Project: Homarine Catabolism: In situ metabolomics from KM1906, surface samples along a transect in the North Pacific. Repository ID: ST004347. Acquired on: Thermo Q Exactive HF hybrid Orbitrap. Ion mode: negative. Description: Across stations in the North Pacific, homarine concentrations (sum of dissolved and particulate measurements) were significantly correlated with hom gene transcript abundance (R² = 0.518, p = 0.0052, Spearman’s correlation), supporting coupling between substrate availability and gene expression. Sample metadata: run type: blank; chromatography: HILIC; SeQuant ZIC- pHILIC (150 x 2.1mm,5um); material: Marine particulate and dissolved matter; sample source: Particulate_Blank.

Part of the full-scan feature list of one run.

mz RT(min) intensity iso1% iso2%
75.993 20.88 1.1e6 - -
95.979 20.97 5.2e5 - -
133.984 20.98 6.0e5 - -
61.987 21.01 9.3e5 - -
61.987 21.09 1.0e6 - -
61.987 21.18 9.7e5 - -
75.993 21.21 1.0e6 - -
61.017 21.22 3.5e5 - -
133.984 21.27 5.7e5 - -
83.024 21.30 9.7e5 - -
66.009 21.30 3.3e5 - -
61.987 21.32 8.7e5 - -
136.051 21.32 3.8e5 - -
75.993 21.33 1.0e6 - -
76.990 21.36 1.2e6 - -
107.035 21.42 1.1e6 - -
122.035 21.42 3.3e5 - -
109.040 21.44 1.2e6 - -
136.051 21.45 4.0e5 - -
61.987 21.48 1.1e6 - -
75.993 21.48 1.1e6 - -
131.035 21.50 4.3e5 - -
130.040 21.50 3.2e5 - -
109.040 21.54 1.2e6 - -
74.993 21.72 8.2e6 13 -
61.987 21.72 1.0e6 - -
106.040 21.75 3.8e6 - -
107.035 21.75 1.6e6 - -
83.024 21.75 1.2e6 - -
133.984 21.75 6.0e5 - -
214.081 21.75 3.5e5 - -
122.035 21.77 5.2e5 - -
134.960 21.78 5.3e5 - -
76.990 21.80 1.2e6 - -
75.993 21.83 1.1e6 - -
132.983 21.93 2.4e6 - -
90.970 21.95 3.9e6 - -
76.969 21.95 1.4e6 - -
